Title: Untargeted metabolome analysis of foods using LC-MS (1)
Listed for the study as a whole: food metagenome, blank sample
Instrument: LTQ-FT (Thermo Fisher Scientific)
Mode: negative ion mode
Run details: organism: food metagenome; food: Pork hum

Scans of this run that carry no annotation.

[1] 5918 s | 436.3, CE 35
196.0 (999), 239.2 (108), 393.3 (68), 197.1 (62), 140.0 (48)

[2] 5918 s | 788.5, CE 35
457.2 (999), 458.2 (951), 456.3 (951), 279.3 (243), 329.3 (230), 750.5 (149), 455.4 (146), 751.6 (134), 752.7 (108), 749.5 (107), 454.2 (81)

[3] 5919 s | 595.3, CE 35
279.3 (999), 415.4 (464), 241.1 (287), 315.2 (269), 577.3 (88), 559.3 (51), 550.9 (49), 576.4 (40)

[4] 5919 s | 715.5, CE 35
696.5 (999), 697.7 (908), 669.4 (734), 679.3 (628), 700.0 (458), 293.4 (271), 432.3 (270), 281.2 (237), 586.3 (228), 461.4 (214), 648.0 (211), 680.8 (190), 282.2 (172), 450.3 (168), 297.4 (167), 710.6 (158), 463.1 (131), 376.7 (129), 357.4 (122), 621.6 (119), 709.3 (117), 595.3 (109)

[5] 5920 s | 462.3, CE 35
403.3 (999), 447.3 (124), 420.3 (119), 404.5 (63), 449.3 (52), 421.4 (44)

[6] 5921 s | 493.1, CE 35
456.3 (999), 454.3 (502), 457.2 (464), 455.5 (314)

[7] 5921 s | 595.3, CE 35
279.3 (999), 415.3 (504), 315.2 (454), 241.0 (382), 549.4 (69), 559.4 (65), 577.4 (62), 223.0 (61), 551.3 (51), 553.4 (51), 556.6 (42), 280.4 (40)

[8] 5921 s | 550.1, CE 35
454.3 (999), 219.8 (639), 514.3 (245), 201.8 (131), 504.3 (61), 506.3 (51), 532.2 (49), 512.1 (43)

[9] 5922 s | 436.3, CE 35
196.0 (999), 239.2 (123), 393.2 (107), 197.1 (58), 140.0 (42)

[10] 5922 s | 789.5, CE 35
458.2 (999), 457.3 (411), 456.3 (346), 459.2 (216), 279.3 (153), 329.3 (109), 751.6 (105), 750.5 (104), 752.6 (62), 742.7 (48), 526.3 (46)

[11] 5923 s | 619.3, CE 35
303.3 (999), 439.2 (573), 315.1 (511), 241.0 (290), 304.4 (215), 259.2 (102), 440.3 (89), 333.2 (43)

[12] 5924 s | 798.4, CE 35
468.1 (999), 454.2 (727), 751.5 (520), 762.5 (396), 752.6 (122), 495.6 (46), 530.3 (42)

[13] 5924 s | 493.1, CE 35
456.3 (999), 457.2 (693), 454.2 (439), 455.2 (337)

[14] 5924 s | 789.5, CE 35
458.2 (999), 457.2 (339), 279.3 (278), 329.4 (273), 456.2 (255), 459.3 (215), 751.6 (124), 750.3 (74), 752.6 (64), 526.4 (49), 330.5 (46)

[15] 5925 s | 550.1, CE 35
454.3 (999), 219.8 (745), 514.4 (197), 201.9 (171), 513.8 (137), 532.4 (74), 531.5 (72), 503.6 (43)

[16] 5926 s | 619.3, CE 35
303.4 (999), 439.3 (415), 315.1 (395), 241.1 (255), 259.3 (106), 436.5 (66)

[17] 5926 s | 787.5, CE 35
456.2 (999), 457.3 (211), 455.4 (172), 454.3 (131), 750.5 (97), 748.5 (57), 751.6 (47), 749.6 (41)

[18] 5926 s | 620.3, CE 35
303.3 (999), 439.2 (559), 315.0 (494), 241.0 (300), 304.3 (231), 259.3 (132), 440.3 (103), 316.2 (67)

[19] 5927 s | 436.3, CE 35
196.1 (999), 239.3 (105), 197.0 (102), 393.4 (86), 140.0 (53)

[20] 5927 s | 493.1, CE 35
456.2 (999), 457.2 (444), 454.2 (417), 455.3 (265)

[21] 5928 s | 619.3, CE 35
303.3 (999), 439.3 (438), 315.1 (358), 241.1 (221), 259.3 (99), 436.3 (52)

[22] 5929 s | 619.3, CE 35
303.3 (999), 439.2 (520), 315.1 (425), 241.0 (302), 304.3 (214), 259.4 (102), 440.2 (85)

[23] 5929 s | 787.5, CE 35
456.2 (999), 457.3 (227), 455.4 (152), 454.2 (109), 750.5 (99), 751.6 (63), 748.6 (59), 749.6 (48)

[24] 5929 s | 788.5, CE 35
456.2 (999), 458.3 (974), 457.2 (856), 750.6 (252), 329.4 (145), 279.3 (143), 749.5 (117), 752.6 (105), 751.6 (87), 454.3 (54)

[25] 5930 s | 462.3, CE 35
401.3 (999), 196.1 (886), 426.2 (434), 447.4 (431), 445.3 (344), 160.8 (308), 265.4 (265), 418.4 (150), 209.1 (97), 444.7 (86), 419.5 (82), 443.7 (81), 424.3 (71), 400.4 (67), 140.0 (63), 402.1 (53), 195.5 (52), 425.1 (52), 410.1 (48)

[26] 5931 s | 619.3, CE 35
303.3 (999), 439.2 (449), 315.1 (390), 241.1 (203), 259.2 (130), 436.4 (73), 223.0 (45)

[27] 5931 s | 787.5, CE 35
456.2 (999), 457.2 (155), 455.4 (134), 454.3 (115), 750.5 (95), 748.6 (66)

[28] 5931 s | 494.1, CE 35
456.3 (999), 458.2 (698), 457.3 (631), 455.2 (300), 436.3 (160), 479.2 (68)

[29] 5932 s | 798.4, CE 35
454.2 (999), 468.2 (878), 751.5 (700), 762.6 (323), 752.6 (207), 466.2 (80), 495.2 (78), 761.8 (58), 530.3 (48), 467.2 (45), 760.6 (45), 780.6 (45)

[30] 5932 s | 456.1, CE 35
202.9 (999), 419.3 (316), 200.8 (235), 441.2 (232), 201.9 (145), 420.4 (97), 440.3 (72), 421.3 (65), 437.1 (48)

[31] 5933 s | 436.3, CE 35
196.0 (999), 239.3 (133), 393.4 (60), 140.0 (44)

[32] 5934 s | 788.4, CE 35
457.2 (999), 456.2 (937), 458.2 (695), 751.6 (156), 750.5 (144), 455.3 (118), 329.4 (111), 279.3 (110), 749.5 (105), 752.5 (51)

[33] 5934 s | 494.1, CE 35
456.3 (999), 458.2 (676), 457.3 (527), 436.4 (276), 455.2 (225), 479.2 (53)

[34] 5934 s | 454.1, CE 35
200.8 (999), 439.3 (232), 407.4 (119), 419.4 (61)

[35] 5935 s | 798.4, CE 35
468.3 (999), 454.2 (763), 751.5 (500), 762.5 (486), 752.6 (192), 453.3 (94), 467.6 (90), 466.3 (60), 432.4 (47), 439.2 (43), 299.1 (42)

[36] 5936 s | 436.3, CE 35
196.0 (999), 239.3 (153), 393.4 (98), 139.9 (49)

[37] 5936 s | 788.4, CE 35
457.2 (999), 456.3 (957), 458.2 (616), 455.5 (152), 751.6 (145), 750.6 (131), 749.5 (113), 752.5 (86), 329.4 (77), 279.3 (74), 454.2 (54)

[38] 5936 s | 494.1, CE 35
456.3 (999), 458.2 (739), 457.3 (593), 455.3 (254), 436.5 (201), 479.1 (59)

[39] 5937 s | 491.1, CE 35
454.2 (999), 455.2 (562)

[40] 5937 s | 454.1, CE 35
200.9 (999), 439.3 (342), 419.2 (130), 407.5 (120), 408.5 (102), 215.9 (90), 327.0 (69), 411.2 (57), 201.9 (56), 436.5 (54), 227.1 (44)

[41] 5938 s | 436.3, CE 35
196.0 (999), 239.3 (161), 393.4 (97)

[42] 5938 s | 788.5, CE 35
457.2 (999), 458.2 (871), 456.3 (779), 750.6 (147), 751.5 (139), 752.6 (132), 749.7 (128), 329.3 (125), 455.4 (119), 279.3 (103), 454.4 (52)

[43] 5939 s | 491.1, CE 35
454.2 (999), 455.2 (534)

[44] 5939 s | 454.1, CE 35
200.9 (999), 439.2 (271), 407.4 (68), 419.4 (67), 215.8 (43)

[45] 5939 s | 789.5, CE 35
458.2 (999), 457.2 (327), 456.4 (319), 459.3 (287), 329.4 (207), 279.3 (182), 751.5 (143), 750.5 (126), 752.6 (60), 526.3 (47), 443.1 (42), 753.5 (40)

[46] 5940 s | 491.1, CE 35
454.2 (999), 455.2 (470)

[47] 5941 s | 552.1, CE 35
456.2 (999), 221.9 (563), 455.2 (362), 219.9 (255), 516.2 (226), 221.0 (126), 514.4 (125), 515.3 (116), 507.2 (115), 203.7 (112), 454.1 (97), 201.9 (70), 506.4 (56), 533.5 (53), 534.4 (43)

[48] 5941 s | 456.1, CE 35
202.8 (999), 419.3 (289), 441.3 (244), 200.9 (226), 201.9 (133), 420.3 (94), 421.3 (73), 440.2 (61)

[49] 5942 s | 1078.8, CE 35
750.5 (999), 749.6 (586), 748.5 (411), 1062.2 (51)

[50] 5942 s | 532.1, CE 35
496.2 (999), 497.3 (207), 514.2 (184), 495.4 (181), 242.9 (150), 244.0 (133), 515.3 (99), 257.9 (89), 494.3 (72), 480.3 (63), 285.1 (59), 513.2 (56), 464.6 (48), 341.2 (46), 334.3 (45), 397.2 (44), 299.1 (42), 479.3 (42), 481.2 (41)

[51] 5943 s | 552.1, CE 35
456.3 (999), 221.8 (587), 455.2 (347), 219.8 (290), 516.2 (196), 515.3 (144), 454.3 (144), 203.9 (127), 507.2 (87), 514.2 (79), 534.2 (72), 221.0 (63), 506.1 (59), 201.9 (47), 537.3 (46), 508.0 (41)

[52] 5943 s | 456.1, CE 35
202.8 (999), 419.3 (445), 200.9 (311), 441.3 (263), 201.8 (135), 421.3 (127), 420.3 (124), 440.4 (81), 217.9 (54), 436.8 (54)

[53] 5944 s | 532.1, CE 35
496.2 (999), 497.3 (178), 514.3 (137), 242.9 (115), 243.9 (103), 258.0 (88), 285.0 (85), 494.3 (70), 481.2 (66), 495.2 (63), 479.3 (57), 480.4 (53), 355.3 (52), 271.0 (46), 513.6 (41), 501.3 (40)

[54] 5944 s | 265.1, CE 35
96.8 (999), 221.0 (43)

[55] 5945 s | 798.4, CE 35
470.3 (999), 456.2 (955), 469.5 (481), 468.2 (465), 764.4 (435), 762.4 (399), 763.5 (266), 455.2 (249), 454.2 (223), 753.5 (167), 441.2 (89), 781.9 (74), 731.7 (58), 495.9 (52), 497.3 (50), 433.3 (48), 434.2 (46), 532.3 (40)

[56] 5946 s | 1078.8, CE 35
750.6 (999), 749.5 (501), 748.5 (394)

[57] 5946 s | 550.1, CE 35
454.2 (999), 219.9 (567), 514.1 (329), 201.8 (134), 506.2 (83), 531.3 (66), 503.2 (63)

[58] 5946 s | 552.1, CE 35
456.2 (999), 221.8 (620), 455.3 (278), 219.9 (242), 203.8 (192), 516.3 (192), 454.4 (176), 507.1 (121), 220.9 (116), 515.3 (112), 514.3 (100), 201.8 (74), 533.2 (45)

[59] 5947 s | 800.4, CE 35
470.2 (999), 456.2 (719), 469.3 (543), 468.2 (486), 455.2 (293), 763.5 (293), 454.1 (244), 762.6 (243), 764.6 (203), 753.7 (131), 754.6 (93), 495.4 (70), 439.3 (43), 434.3 (40), 779.4 (40)

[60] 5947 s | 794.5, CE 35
750.6 (999), 749.6 (506), 466.3 (112), 760.5 (44)
